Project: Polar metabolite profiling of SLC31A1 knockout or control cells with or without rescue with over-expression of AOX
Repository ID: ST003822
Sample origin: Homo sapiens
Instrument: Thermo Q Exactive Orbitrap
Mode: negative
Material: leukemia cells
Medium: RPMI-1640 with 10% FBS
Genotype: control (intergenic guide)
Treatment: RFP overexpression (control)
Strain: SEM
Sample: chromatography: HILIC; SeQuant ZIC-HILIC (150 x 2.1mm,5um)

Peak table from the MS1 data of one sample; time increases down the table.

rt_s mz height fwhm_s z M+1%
7 89.024 3.1e5 4 - -
12 121.030 2.9e5 4 - -
20 80.965 4.5e5 23 - -
20 128.035 4.0e5 6 - -
20 121.030 3.1e5 9 - -
22 89.025 3.7e5 19 - -
22 91.022 3.7e5 41 1 4
22 129.019 3.4e5 10 - -
22 145.015 3.0e5 9 - -
39 128.035 3.7e5 16 - -
40 145.014 2.8e5 19 - -
42 121.030 3.2e5 7 - -
46 80.965 4.6e5 13 - -
47 121.030 3.3e5 16 - -
47 89.024 3.2e5 11 - -
59 80.965 4.8e5 9 - -
59 129.020 3.5e5 28 - -
59 128.035 3.5e5 12 - -
65 80.965 5.0e5 11 - -
65 117.019 2.8e5 48 - -
67 121.030 3.3e5 14 - -
84 76.970 2.9e5 27 - -
87 819.523 2.3e5 8 1 45
87 865.510 2.1e5 9 1 54
87 867.525 1.5e5 6 1 53
87 869.538 7.4e4 8 - -
89 747.522 4.5e5 11 - -
89 773.541 1.4e5 9 - -
89 821.538 1.3e5 8 1 50
89 534.303 1.3e5 6 1 42
89 465.306 8.1e4 6 - -
90 788.552 1.4e6 7 1 50
90 883.542 8.1e5 9 1 46
90 834.534 4.9e5 9 1 73
90 836.552 4.7e5 9 1 56
90 810.535 4.2e5 9 1 56
90 760.520 4.1e5 7 1 50
90 861.558 3.6e5 9 1 52
90 812.549 3.5e5 7 - -
90 838.568 2.6e5 9 1 54
90 863.572 2.3e5 9 1 52
90 857.526 2.1e5 9 - -
90 98.398 1.6e5 7 - -
90 911.571 1.5e5 8 1 44
90 945.362 1.3e5 7 - -
90 913.586 1.3e5 8 - -
90 393.770 1.2e5 12 - -
90 909.555 1.2e5 5 - -
90 814.565 9.4e4 6 - -
90 859.541 9.1e4 9 1 75
90 833.523 8.5e4 8 - -
91 654.306 1.4e6 9 1 31
91 484.306 4.1e5 8 1 26
91 339.201 4.0e5 7 1 22
91 626.275 2.7e5 9 1 34
91 282.281 1.5e5 8 - -
91 434.310 1.4e5 10 - -
91 463.265 1.2e5 6 - -
91 697.297 9.4e4 6 - -
91 473.284 7.4e4 6 - -
92 284.260 7.7e5 10 1 18
92 297.154 7.6e5 8 1 22
92 748.534 4.9e5 15 1 33
92 786.535 4.8e5 7 1 40
92 265.148 3.3e5 6 - -
92 328.287 2.3e5 10 - -
92 774.546 1.6e5 9 - -
92 746.516 1.5e5 7 - -
92 775.556 1.4e5 11 - -
92 298.943 1.3e5 7 - -
92 776.562 1.1e5 9 - -
92 394.272 1.1e5 7 - -
92 282.252 1.0e5 7 - -
92 668.285 6.8e4 10 - -
92 268.983 6.6e4 6 - -
93 766.547 8.8e5 47 1 57
93 764.530 6.7e5 10 1 41
93 312.291 6.0e5 9 1 19
93 722.517 5.9e5 15 1 43
93 248.080 3.7e5 9 2 36
93 447.136 3.4e5 7 - -
93 751.555 3.0e5 13 - -
93 168.966 2.8e5 12 - -
93 383.000 1.9e5 9 - -
93 738.512 1.8e5 9 - -
93 716.527 1.7e5 12 - -
93 743.546 1.7e5 49 - -
93 334.002 1.7e5 12 - -
93 889.581 1.6e5 7 - -
93 94.115 1.6e5 7 - -
93 363.978 1.6e5 5 - -
93 866.562 1.5e5 18 - -
93 112.988 1.3e5 6 - -
93 223.029 1.3e5 15 - -
93 423.220 1.2e5 7 - -
93 279.233 1.1e5 7 - -
93 261.996 1.1e5 5 - -
93 106.995 9.0e4 12 - -
93 278.984 8.8e4 9 - -
93 229.987 8.6e4 10 - -
93 94.113 8.6e4 7 - -
93 182.028 8.5e4 7 - -
93 536.505 8.5e4 9 - -
93 154.994 7.9e4 7 - -
93 262.989 6.7e4 5 - -
94 265.029 1.1e6 8 1 9
94 281.249 7.0e5 8 - -
94 275.980 5.9e5 8 - -
94 391.025 4.4e5 7 1 17
94 259.984 3.5e5 12 - -
94 269.249 2.4e5 10 - -
94 337.331 1.5e5 10 - -
94 306.026 1.2e5 6 - -
94 379.211 1.2e5 7 - -
94 303.233 7.2e4 10 - -
94 454.969 1.4e6 9 1 24
94 180.013 6.3e5 10 - -
94 868.578 5.8e5 18 1 56
94 420.034 3.9e5 8 1 25
94 224.003 3.3e5 12 - -
94 305.019 2.5e5 10 - -
94 185.969 2.1e5 15 - -
94 257.990 2.1e5 6 - -
94 122.991 2.1e5 12 - -
94 241.218 2.0e5 10 - -
94 485.992 2.0e5 9 - -
94 94.753 1.9e5 13 - -
94 105.751 1.9e5 13 - -
94 290.991 1.8e5 7 - -
94 423.228 1.6e5 7 - -
94 410.979 1.6e5 9 - -
94 179.017 1.5e5 13 - -
94 388.062 1.4e5 7 - -
94 154.996 1.1e5 12 - -
94 225.010 1.0e5 7 - -
94 150.015 8.4e4 12 - -
94 154.963 7.4e4 6 - -
96 347.035 1.2e6 12 1 17
96 276.988 6.3e5 8 - -
96 260.993 3.7e5 13 - -
96 341.061 1.4e5 7 - -
96 337.013 1.4e5 7 - -
96 318.999 1.2e5 8 - -
96 297.244 9.1e4 13 - -
96 373.992 7.1e4 10 - -
96 336.328 6.0e5 11 - -
96 842.563 5.2e5 18 1 52
96 227.202 4.6e5 14 1 12
96 844.578 3.6e5 24 - -
96 365.991 3.3e5 7 - -
96 423.021 3.1e5 7 - -
96 742.543 3.0e5 51 - -
96 798.255 2.4e5 9 1 51
96 151.981 2.4e5 7 - -
96 226.007 2.2e5 31 - -
96 366.983 2.0e5 7 - -
96 349.978 1.9e5 6 - -
96 274.003 1.5e5 8 - -
96 352.981 1.5e5 9 - -
96 698.562 1.5e5 9 1 58
96 896.609 1.3e5 18 1 50
96 230.995 9.4e4 9 - -
96 332.975 9.1e4 8 - -
96 277.975 7.7e4 6 - -
96 289.024 7.0e4 12 - -
97 408.981 8.0e5 10 1 18
97 423.045 3.8e5 10 - -
97 393.022 1.7e5 36 - -
97 309.985 9.0e4 10 - -
97 316.012 6.6e4 8 - -
97 309.171 7.4e5 9 1 20
97 870.594 5.9e5 28 1 54
97 212.003 3.8e5 39 - -
97 892.578 2.2e5 7 1 46
97 894.592 2.2e5 13 - -
97 205.160 2.1e5 16 - -
97 239.129 1.2e5 13 - -
97 269.212 9.8e4 7 - -
97 253.217 9.6e4 18 - -
97 349.030 8.3e4 7 - -
97 816.544 6.9e4 16 - -
99 271.228 8.1e4 13 - -
99 846.595 1.1e6 42 1 54
99 818.561 6.8e5 19 1 50
99 528.274 2.7e5 10 1 24
99 828.581 1.5e5 24 - -
99 854.600 1.3e5 15 1 48
99 804.582 1.2e5 21 - -
99 213.186 9.7e4 43 - -
99 223.134 8.0e4 10 - -
99 249.150 8.0e4 6 - -
99 251.483 7.1e4 7 - -
99 239.140 6.8e4 17 - -
99 195.139 6.7e4 15 - -
100 792.545 1.1e6 19 1 47
100 872.607 1.9e5 37 - -
100 806.597 1.6e5 55 1 56
100 860.616 1.3e5 21 - -
100 379.040 1.3e5 9 - -
100 269.140 1.2e5 10 - -
